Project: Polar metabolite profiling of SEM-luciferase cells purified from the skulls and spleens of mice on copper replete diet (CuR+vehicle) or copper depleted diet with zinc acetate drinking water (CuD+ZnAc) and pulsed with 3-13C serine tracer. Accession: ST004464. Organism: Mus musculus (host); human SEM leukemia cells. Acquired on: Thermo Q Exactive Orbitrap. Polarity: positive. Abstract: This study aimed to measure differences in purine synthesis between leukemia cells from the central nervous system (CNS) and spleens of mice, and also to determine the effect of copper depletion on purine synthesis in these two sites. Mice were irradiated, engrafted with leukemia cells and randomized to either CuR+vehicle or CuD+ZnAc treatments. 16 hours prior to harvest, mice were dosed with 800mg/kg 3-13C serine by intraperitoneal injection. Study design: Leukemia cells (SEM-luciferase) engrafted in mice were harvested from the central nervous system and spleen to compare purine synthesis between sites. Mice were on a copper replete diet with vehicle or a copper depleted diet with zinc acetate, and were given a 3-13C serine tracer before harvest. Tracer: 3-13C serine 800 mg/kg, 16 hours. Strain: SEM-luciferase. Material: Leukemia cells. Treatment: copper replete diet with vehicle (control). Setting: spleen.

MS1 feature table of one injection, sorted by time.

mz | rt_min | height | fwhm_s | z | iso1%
353.008 | 8.70 | 3.3e5 | 10 | - | -
520.082 | 8.71 | 1.1e6 | 9 | 1 | 32
465.093 | 8.71 | 6.3e5 | 11 | - | -
107.053 | 8.71 | 5.9e5 | 9 | - | -
86.096 | 8.71 | 5.7e5 | 16 | - | -
353.079 | 8.71 | 5.3e5 | 5 | - | -
156.041 | 8.71 | 4.6e5 | 18 | - | -
337.079 | 8.71 | 3.0e5 | 9 | - | -
526.398 | 8.71 | 2.8e5 | 8 | - | -
222.026 | 8.73 | 1.2e6 | 15 | - | -
184.139 | 8.73 | 1.0e6 | 18 | - | -
713.156 | 8.73 | 7.9e5 | 8 | - | -
389.101 | 8.73 | 7.8e5 | 5 | - | -
552.070 | 8.73 | 5.4e5 | 11 | - | -
87.091 | 8.73 | 2.4e5 | 10 | - | -
110.057 | 8.75 | 1.0e6 | 11 | - | -
514.077 | 8.75 | 9.9e5 | 10 | - | -
538.100 | 8.75 | 8.9e5 | 10 | - | -
254.013 | 8.75 | 7.9e5 | 10 | - | -
88.112 | 8.75 | 7.0e5 | 30 | - | -
395.139 | 8.75 | 4.3e5 | 8 | - | -
444.306 | 8.75 | 4.2e5 | 62 | - | -
242.122 | 8.77 | 7.4e5 | 18 | - | -
546.067 | 8.77 | 4.4e5 | 8 | - | -
91.713 | 8.77 | 4.0e5 | 27 | - | -
663.419 | 8.77 | 3.8e5 | 8 | - | -
570.090 | 8.77 | 3.8e5 | 8 | - | -
584.111 | 8.79 | 5.2e5 | 29 | - | -
412.091 | 8.81 | 6.6e5 | 11 | - | -
184.058 | 8.81 | 6.4e5 | 11 | - | -
195.122 | 8.81 | 5.9e5 | 16 | - | -
517.121 | 8.81 | 4.0e5 | 9 | - | -
70.065 | 8.81 | 3.8e5 | 7 | - | -
490.133 | 8.81 | 3.8e5 | 9 | - | -
339.092 | 8.81 | 3.3e5 | 6 | - | -
105.113 | 8.81 | 3.2e5 | 9 | - | -
115.050 | 8.81 | 3.1e5 | 22 | - | -
410.051 | 8.83 | 1.1e6 | 8 | - | -
184.005 | 8.83 | 9.1e5 | 15 | - | -
178.106 | 8.83 | 7.1e5 | 17 | - | -
401.118 | 8.83 | 6.5e5 | 21 | - | -
239.044 | 8.83 | 6.2e5 | 16 | - | -
199.055 | 8.83 | 5.6e5 | 9 | - | -
391.139 | 8.83 | 4.8e5 | 9 | - | -
109.076 | 8.83 | 4.7e5 | 18 | - | -
162.079 | 8.83 | 3.0e5 | 8 | - | -
187.080 | 8.83 | 2.5e5 | 13 | - | -
159.068 | 8.85 | 5.8e5 | 8 | - | -
303.056 | 8.85 | 5.5e5 | 8 | - | -
449.091 | 8.85 | 4.6e5 | 13 | - | -
162.112 | 8.85 | 2.2e5 | 10 | - | -
160.180 | 8.85 | 2.1e5 | 13 | - | -
270.046 | 8.87 | 4.7e5 | 8 | - | -
178.008 | 8.87 | 4.2e5 | 10 | - | -
448.079 | 8.87 | 3.7e5 | 11 | - | -
142.049 | 8.87 | 3.6e5 | 26 | - | -
363.171 | 8.87 | 3.6e5 | 11 | - | -
98.060 | 8.87 | 3.4e5 | 14 | - | -
332.033 | 8.87 | 2.8e5 | 9 | - | -
86.060 | 8.87 | 2.4e5 | 60 | - | -
270.095 | 8.87 | 2.3e5 | 9 | - | -
157.080 | 8.87 | 2.2e5 | 14 | - | -
177.100 | 8.89 | 1.1e6 | 17 | - | -
70.065 | 8.89 | 1.0e6 | 6 | - | -
819.098 | 8.89 | 8.2e5 | 11 | 1 | 48
141.065 | 8.89 | 7.6e5 | 15 | - | -
691.105 | 8.89 | 7.4e5 | 16 | - | -
138.054 | 8.89 | 6.2e5 | 7 | - | -
111.055 | 8.89 | 4.7e5 | 34 | - | -
246.150 | 8.89 | 3.5e5 | 9 | - | -
758.537 | 8.89 | 3.1e5 | 60 | - | -
214.057 | 8.89 | 3.0e5 | 10 | - | -
76.457 | 8.89 | 2.9e5 | 19 | - | -
211.069 | 8.89 | 2.3e5 | 50 | - | -
180.086 | 8.91 | 9.8e5 | 61 | - | -
630.050 | 8.91 | 9.4e5 | 10 | - | -
200.102 | 8.91 | 7.9e5 | 17 | - | -
157.060 | 8.91 | 7.2e5 | 15 | - | -
133.097 | 8.91 | 6.5e5 | 15 | - | -
158.092 | 8.91 | 3.7e5 | 15 | - | -
271.096 | 8.91 | 2.9e5 | 28 | - | -
322.988 | 8.91 | 2.5e5 | 9 | - | -
158.080 | 8.91 | 1.5e5 | 9 | - | -
837.119 | 8.92 | 1.1e6 | 15 | 1 | 52
347.001 | 8.92 | 1.0e6 | 13 | - | -
160.073 | 8.92 | 8.5e5 | 13 | - | -
345.089 | 8.92 | 6.5e5 | 15 | - | -
234.151 | 8.92 | 4.2e5 | 16 | - | -
742.073 | 8.92 | 4.0e5 | 10 | - | -
272.164 | 8.92 | 3.9e5 | 19 | - | -
479.018 | 8.92 | 3.5e5 | 8 | - | -
76.458 | 8.92 | 3.2e5 | 21 | - | -
166.026 | 8.92 | 2.7e5 | 11 | - | -
120.101 | 8.92 | 2.3e5 | 6 | - | -
176.165 | 8.92 | 2.3e5 | 7 | - | -
211.167 | 8.92 | 2.1e5 | 46 | - | -
806.093 | 8.94 | 5.7e5 | 10 | - | -
130.097 | 8.94 | 4.2e5 | 17 | - | -
114.074 | 8.94 | 3.6e5 | 13 | - | -
394.331 | 8.94 | 3.5e5 | 49 | - | -
340.973 | 8.94 | 3.5e5 | 13 | - | -
485.100 | 8.94 | 3.4e5 | 14 | - | -
89.107 | 8.94 | 3.1e5 | 23 | - | -
263.069 | 8.94 | 2.8e5 | 10 | - | -
570.094 | 8.94 | 2.7e5 | 11 | 3 | 68
680.132 | 8.96 | 1.2e6 | 11 | - | -
70.065 | 8.96 | 7.8e5 | 8 | - | -
376.007 | 8.96 | 7.4e5 | 17 | - | -
176.110 | 8.96 | 7.0e5 | 14 | - | -
420.063 | 8.96 | 5.0e5 | 17 | - | -
405.176 | 8.96 | 4.3e5 | 8 | - | -
711.087 | 8.96 | 4.2e5 | 11 | - | -
543.994 | 8.96 | 4.1e5 | 8 | - | -
563.089 | 8.96 | 3.5e5 | 24 | - | -
274.061 | 8.96 | 3.3e5 | 11 | - | -
472.101 | 8.96 | 2.6e5 | 46 | - | -
205.088 | 8.96 | 2.0e5 | 9 | - | -
577.379 | 8.96 | 2.0e5 | 14 | - | -
530.019 | 8.98 | 9.0e5 | 11 | - | -
272.993 | 8.98 | 5.0e5 | 23 | - | -
324.032 | 8.98 | 4.7e5 | 18 | - | -
126.266 | 8.98 | 4.4e5 | 15 | - | -
430.012 | 8.98 | 3.4e5 | 11 | - | -
177.032 | 8.98 | 3.1e5 | 11 | - | -
505.344 | 8.98 | 3.1e5 | 8 | - | -
504.731 | 8.98 | 2.6e5 | 16 | - | -
148.054 | 9.00 | 9.5e5 | 13 | - | -
437.067 | 9.00 | 6.5e5 | 22 | - | -
504.739 | 9.00 | 3.2e5 | 7 | - | -
542.991 | 9.02 | 1.2e6 | 17 | - | -
306.047 | 9.02 | 9.8e5 | 13 | - | -
560.044 | 9.02 | 8.1e5 | 13 | - | -
505.089 | 9.02 | 6.4e5 | 19 | - | -
548.999 | 9.02 | 3.3e5 | 21 | - | -
136.039 | 9.02 | 3.3e5 | 36 | - | -
184.142 | 9.02 | 3.1e5 | 7 | - | -
699.031 | 9.02 | 2.8e5 | 11 | - | -
380.318 | 9.02 | 2.2e5 | 9 | - | -
148.055 | 9.04 | 9.2e5 | 5 | - | -
170.092 | 9.04 | 4.5e5 | 47 | - | -
504.031 | 9.04 | 4.5e5 | 9 | - | -
300.092 | 9.04 | 2.2e5 | 7 | - | -
140.034 | 9.04 | 1.8e5 | 10 | - | -
502.035 | 9.06 | 4.5e5 | 9 | - | -
284.043 | 9.06 | 4.0e5 | 19 | - | -
398.061 | 9.06 | 2.5e5 | 13 | - | -
859.044 | 9.08 | 1.2e6 | 13 | 1 | 35
863.041 | 9.08 | 6.8e5 | 9 | 1 | 45
538.044 | 9.08 | 6.8e5 | 11 | - | -
412.367 | 9.08 | 5.8e5 | 183 | - | -
352.305 | 9.08 | 5.4e5 | 224 | - | -
454.093 | 9.08 | 5.4e5 | 21 | - | -
677.050 | 9.08 | 4.6e5 | 9 | - | -
302.052 | 9.08 | 3.7e5 | 22 | - | -
73.076 | 9.08 | 3.3e5 | 15 | - | -
458.281 | 9.08 | 3.0e5 | 156 | - | -
482.168 | 9.08 | 2.7e5 | 11 | - | -
112.086 | 9.08 | 1.9e5 | 9 | - | -
205.189 | 9.08 | 1.8e5 | 14 | - | -
230.061 | 9.10 | 1.2e6 | 30 | - | -
528.989 | 9.10 | 8.4e5 | 9 | 1 | 37
392.965 | 9.10 | 6.5e5 | 13 | - | -
321.040 | 9.10 | 5.7e5 | 11 | - | -
320.060 | 9.10 | 4.4e5 | 11 | - | -
378.971 | 9.10 | 4.1e5 | 11 | - | -
459.048 | 9.10 | 3.5e5 | 18 | - | -
518.223 | 9.10 | 2.9e5 | 150 | - | -
426.346 | 9.10 | 2.4e5 | 55 | - | -
155.010 | 9.10 | 2.4e5 | 25 | - | -
752.483 | 9.10 | 2.3e5 | 36 | - | -
614.450 | 9.10 | 2.3e5 | 16 | - | -
548.973 | 9.10 | 2.3e5 | 7 | - | -
114.110 | 9.10 | 1.8e5 | 40 | - | -
218.147 | 9.10 | 1.7e5 | 10 | - | -
345.018 | 9.12 | 1.1e6 | 10 | - | -
376.974 | 9.12 | 7.8e5 | 15 | - | -
390.968 | 9.12 | 7.4e5 | 14 | - | -
378.050 | 9.12 | 6.5e5 | 14 | - | -
148.067 | 9.12 | 6.3e5 | 13 | - | -
394.961 | 9.12 | 3.9e5 | 11 | - | -
540.041 | 9.12 | 3.7e5 | 14 | - | -
309.117 | 9.12 | 3.7e5 | 15 | - | -
190.047 | 9.12 | 3.6e5 | 8 | - | -
164.055 | 9.12 | 3.2e5 | 17 | - | -
118.065 | 9.12 | 2.7e5 | 13 | - | -
343.279 | 9.12 | 2.6e5 | 60 | - | -
250.992 | 9.12 | 2.4e5 | 9 | - | -
366.998 | 9.12 | 2.0e5 | 7 | - | -
157.133 | 9.12 | 1.9e5 | 13 | - | -
664.082 | 9.12 | 1.8e5 | 10 | - | -
116.143 | 9.12 | 1.8e5 | 10 | - | -
328.111 | 9.12 | 1.7e5 | 9 | - | -
283.166 | 9.12 | 1.6e5 | 13 | - | -
613.126 | 9.13 | 9.1e5 | 7 | - | -
273.991 | 9.13 | 2.2e5 | 21 | - | -
413.371 | 9.13 | 2.0e5 | 7 | - | -
380.970 | 9.15 | 3.0e5 | 13 | - | -
150.026 | 9.15 | 1.9e5 | 17 | - | -
109.101 | 9.15 | 1.5e5 | 10 | - | -
238.088 | 9.17 | 4.3e5 | 15 | - | -
442.338 | 9.17 | 1.9e5 | 18 | - | -
260.107 | 9.17 | 1.9e5 | 26 | - | -
313.132 | 9.17 | 1.8e5 | 6 | - | -
71.938 | 9.17 | 1.7e5 | 70 | - | -
190.070 | 9.17 | 1.7e5 | 29 | - | -
366.282 | 9.17 | 1.7e5 | 9 | - | -
71.938 | 9.17 | 1.5e5 | 8 | - | -
721.473 | 9.19 | 1.2e6 | 182 | 1 | 57
198.036 | 9.19 | 1.1e6 | 17 | - | -
331.040 | 9.19 | 5.1e5 | 14 | - | -
330.032 | 9.19 | 4.5e5 | 11 | - | -
216.045 | 9.19 | 4.5e5 | 13 | - | -
680.447 | 9.19 | 4.5e5 | 137 | - | -
216.982 | 9.19 | 4.1e5 | 16 | - | -
336.312 | 9.19 | 3.5e5 | 54 | - | -
164.073 | 9.19 | 3.3e5 | 18 | - | -
193.158 | 9.19 | 2.1e5 | 37 | - | -
160.180 | 9.19 | 1.7e5 | 10 | - | -
106.086 | 9.19 | 1.5e5 | 8 | - | -
250.086 | 9.21 | 1.2e6 | 20 | - | -
349.999 | 9.21 | 1.1e6 | 13 | - | -
76.039 | 9.21 | 9.4e5 | 17 | - | -
526.398 | 9.21 | 3.5e5 | 75 | - | -
511.063 | 9.21 | 3.4e5 | 9 | - | -
453.028 | 9.21 | 3.0e5 | 10 | - | -
339.054 | 9.21 | 2.7e5 | 18 | - | -
380.080 | 9.21 | 2.5e5 | 11 | - | -
829.074 | 9.21 | 2.4e5 | 8 | - | -
263.046 | 9.21 | 2.2e5 | 9 | - | -
302.007 | 9.21 | 2.1e5 | 11 | - | -
357.106 | 9.21 | 2.1e5 | 13 | - | -
157.169 | 9.21 | 2.1e5 | 13 | - | -
247.160 | 9.21 | 1.7e5 | 7 | - | -
194.084 | 9.21 | 1.4e5 | 13 | - | -
270.093 | 9.23 | 8.6e5 | 13 | - | -
410.352 | 9.23 | 5.4e5 | 188 | - | -
497.027 | 9.23 | 4.3e5 | 11 | - | -
97.028 | 9.23 | 4.2e5 | 8 | - | -
177.058 | 9.23 | 3.5e5 | 25 | - | -
458.055 | 9.23 | 3.2e5 | 8 | - | -
461.332 | 9.23 | 2.5e5 | 205 | - | -
272.010 | 9.23 | 2.0e5 | 11 | - | -
280.093 | 9.23 | 1.8e5 | 9 | - | -
205.080 | 9.25 | 4.2e5 | 16 | - | -
932.069 | 9.25 | 2.9e5 | 8 | - | -
472.067 | 9.25 | 2.4e5 | 13 | - | -
335.044 | 9.25 | 2.0e5 | 8 | - | -
396.177 | 9.25 | 1.9e5 | 14 | - | -
182.164 | 9.27 | 4.4e5 | 174 | - | -
708.480 | 9.27 | 2.0e5 | 13 | - | -
156.987 | 9.27 | 1.7e5 | 13 | - | -
533.354 | 9.27 | 1.4e5 | 15 | - | -
347.009 | 9.29 | 9.5e5 | 15 | - | -
97.028 | 9.29 | 5.4e5 | 7 | - | -
752.041 | 9.29 | 4.6e5 | 11 | - | -
213.014 | 9.29 | 4.4e5 | 16 | - | -
315.047 | 9.29 | 4.2e5 | 14 | - | -
349.001 | 9.29 | 3.5e5 | 10 | - | -
363.037 | 9.29 | 3.4e5 | 21 | - | -
174.997 | 9.29 | 2.9e5 | 24 | - | -
342.053 | 9.29 | 2.8e5 | 8 | - | -
172.071 | 9.29 | 2.6e5 | 16 | - | -
600.015 | 9.29 | 2.2e5 | 10 | - | -
131.162 | 9.31 | 6.2e5 | 112 | - | -
302.075 | 9.31 | 4.9e5 | 16 | - | -
449.980 | 9.31 | 4.9e5 | 18 | - | -
255.003 | 9.31 | 3.9e5 | 22 | - | -
187.070 | 9.31 | 3.8e5 | 13 | - | -
858.073 | 9.31 | 1.6e5 | 7 | - | -
124.039 | 9.31 | 1.6e5 | 18 | - | -
296.053 | 9.33 | 5.3e5 | 17 | - | -
877.011 | 9.33 | 3.4e5 | 13 | - | -
626.004 | 9.33 | 2.9e5 | 9 | - | -
354.320 | 9.33 | 2.8e5 | 28 | - | -
96.044 | 9.33 | 2.4e5 | 42 | - | -
811.573 | 9.33 | 2.4e5 | 31 | - | -
313.132 | 9.33 | 1.9e5 | 8 | - | -
114.066 | 9.34 | 7.0e5 | 16 | - | -
310.101 | 9.34 | 6.5e5 | 23 | - | -
192.032 | 9.34 | 4.7e5 | 14 | - | -
465.964 | 9.34 | 3.9e5 | 13 | - | -
639.039 | 9.34 | 2.7e5 | 8 | - | -
251.179 | 9.34 | 2.4e5 | 24 | - | -
297.123 | 9.34 | 2.4e5 | 60 | - | -
663.981 | 9.34 | 2.2e5 | 6 | - | -
157.133 | 9.34 | 2.2e5 | 14 | - | -
260.045 | 9.36 | 9.5e5 | 14 | - | -
509.010 | 9.36 | 6.8e5 | 16 | 1 | 36
660.009 | 9.36 | 4.2e5 | 13 | 1 | 63
315.056 | 9.36 | 3.0e5 | 15 | - | -
411.141 | 9.36 | 2.7e5 | 21 | - | -
741.093 | 9.36 | 2.3e5 | 10 | - | -
410.051 | 9.36 | 2.2e5 | 10 | - | -
236.994 | 9.36 | 2.1e5 | 21 | - | -
450.982 | 9.36 | 2.0e5 | 15 | - | -
234.020 | 9.36 | 1.7e5 | 9 | - | -
254.102 | 9.36 | 1.6e5 | 8 | - | -
235.052 | 9.38 | 4.3e5 | 22 | - | -
791.123 | 9.38 | 3.8e5 | 13 | - | -
652.018 | 9.38 | 3.2e5 | 11 | - | -
471.972 | 9.38 | 2.1e5 | 9 | - | -
269.092 | 9.40 | 1.2e6 | 262 | - | -
191.065 | 9.40 | 1.0e6 | 18 | - | -
278.078 | 9.40 | 8.7e5 | 18 | - | -
428.059 | 9.40 | 8.2e5 | 16 | - | -
492.005 | 9.40 | 5.7e5 | 18 | - | -
174.039 | 9.40 | 5.0e5 | 18 | - | -
158.044 | 9.40 | 4.9e5 | 23 | - | -
296.086 | 9.40 | 4.5e5 | 16 | - | -
646.010 | 9.40 | 4.2e5 | 13 | - | -
426.966 | 9.40 | 3.8e5 | 13 | - | -
256.024 | 9.40 | 3.7e5 | 9 | - | -
322.063 | 9.40 | 3.7e5 | 14 | - | -
289.045 | 9.40 | 3.7e5 | 17 | - | -
307.054 | 9.40 | 3.6e5 | 17 | - | -
263.068 | 9.40 | 3.5e5 | 31 | - | -
297.023 | 9.40 | 3.4e5 | 11 | - | -
232.077 | 9.40 | 3.1e5 | 36 | - | -
467.987 | 9.40 | 3.1e5 | 18 | - | -
129.018 | 9.40 | 3.0e5 | 21 | - | -
832.008 | 9.40 | 2.9e5 | 9 | - | -
146.044 | 9.40 | 2.9e5 | 26 | - | -
129.065 | 9.40 | 2.7e5 | 40 | - | -
493.001 | 9.40 | 2.7e5 | 15 | - | -
703.542 | 9.40 | 2.7e5 | 25 | - | -
784.553 | 9.40 | 2.6e5 | 48 | - | -
340.071 | 9.40 | 2.5e5 | 11 | - | -
206.064 | 9.40 | 2.3e5 | 29 | - | -
506.224 | 9.40 | 2.2e5 | 23 | - | -
577.380 | 9.40 | 2.1e5 | 43 | - | -
209.152 | 9.40 | 1.9e5 | 91 | - | -
168.157 | 9.40 | 1.8e5 | 33 | - | -
665.431 | 9.40 | 1.7e5 | 60 | - | -
131.033 | 9.42 | 7.1e5 | 24 | - | -
126.054 | 9.42 | 6.0e5 | 13 | - | -
255.058 | 9.42 | 5.5e5 | 11 | - | -
755.109 | 9.42 | 3.9e5 | 15 | - | -
257.092 | 9.42 | 3.9e5 | 26 | - | -
325.062 | 9.42 | 3.8e5 | 14 | - | -
460.177 | 9.42 | 3.6e5 | 70 | - | -
123.044 | 9.42 | 3.6e5 | 10 | - | -
572.033 | 9.42 | 3.5e5 | 15 | - | -
844.407 | 9.42 | 3.4e5 | 21 | - | -
789.587 | 9.42 | 2.9e5 | 45 | - | -
196.060 | 9.42 | 2.5e5 | 49 | - | -
708.479 | 9.42 | 2.3e5 | 6 | - | -
71.939 | 9.42 | 2.3e5 | 57 | - | -
158.080 | 9.42 | 2.2e5 | 20 | - | -
155.106 | 9.42 | 2.2e5 | 41 | - | -
782.537 | 9.42 | 1.8e5 | 13 | - | -
221.018 | 9.42 | 1.7e5 | 6 | - | -
112.039 | 9.44 | 1.0e6 | 56 | - | -
365.050 | 9.44 | 6.8e5 | 13 | - | -
257.036 | 9.44 | 6.1e5 | 16 | - | -
276.110 | 9.44 | 5.5e5 | 14 | - | -
253.061 | 9.44 | 2.9e5 | 17 | - | -
182.080 | 9.44 | 2.7e5 | 88 | - | -
292.093 | 9.44 | 2.2e5 | 10 | - | -
489.332 | 9.44 | 1.6e5 | 16 | - | -
114.091 | 9.46 | 1.2e6 | 45 | - | -
184.066 | 9.46 | 1.1e6 | 17 | - | -
424.066 | 9.46 | 8.9e5 | 13 | 1 | 17
446.069 | 9.46 | 7.7e5 | 5 | - | -
342.087 | 9.46 | 5.1e5 | 13 | - | -
247.087 | 9.46 | 3.6e5 | 18 | - | -
251.081 | 9.46 | 3.5e5 | 14 | - | -
384.058 | 9.46 | 3.0e5 | 13 | - | -
184.088 | 9.46 | 2.8e5 | 13 | - | -
242.061 | 9.46 | 2.6e5 | 23 | - | -
427.062 | 9.46 | 2.6e5 | 10 | - | -
260.069 | 9.46 | 2.5e5 | 31 | - | -
198.075 | 9.46 | 2.4e5 | 31 | - | -
233.022 | 9.46 | 2.3e5 | 10 | - | -
245.059 | 9.46 | 1.9e5 | 39 | - | -
274.084 | 9.46 | 1.8e5 | 6 | - | -
113.023 | 9.46 | 1.7e5 | 7 | - | -
771.058 | 9.48 | 7.1e5 | 8 | - | -
245.036 | 9.48 | 5.5e5 | 11 | - | -
965.076 | 9.48 | 3.5e5 | 18 | 1 | 56
350.060 | 9.48 | 2.9e5 | 17 | - | -
156.028 | 9.48 | 1.8e5 | 14 | - | -
254.102 | 9.48 | 1.7e5 | 13 | - | -
118.065 | 9.48 | 1.6e5 | 15 | - | -
681.450 | 9.48 | 1.6e5 | 8 | - | -
545.994 | 9.50 | 8.4e5 | 9 | - | -
466.033 | 9.50 | 5.7e5 | 8 | - | -
788.583 | 9.50 | 5.5e5 | 69 | - | -
591.005 | 9.50 | 4.9e5 | 8 | - | -
416.049 | 9.50 | 3.4e5 | 9 | - | -
184.006 | 9.50 | 3.3e5 | 20 | - | -
956.112 | 9.50 | 2.6e5 | 9 | - | -
350.310 | 9.50 | 2.3e5 | 36 | - | -
353.045 | 9.50 | 2.2e5 | 7 | - | -
423.070 | 9.50 | 2.2e5 | 11 | - | -
357.106 | 9.50 | 2.1e5 | 7 | - | -
250.981 | 9.50 | 1.6e5 | 16 | - | -
756.142 | 9.52 | 3.1e5 | 10 | - | -
361.100 | 9.52 | 1.8e5 | 10 | - | -
237.191 | 9.52 | 1.7e5 | 29 | - | -
367.120 | 9.52 | 1.5e5 | 6 | - | -
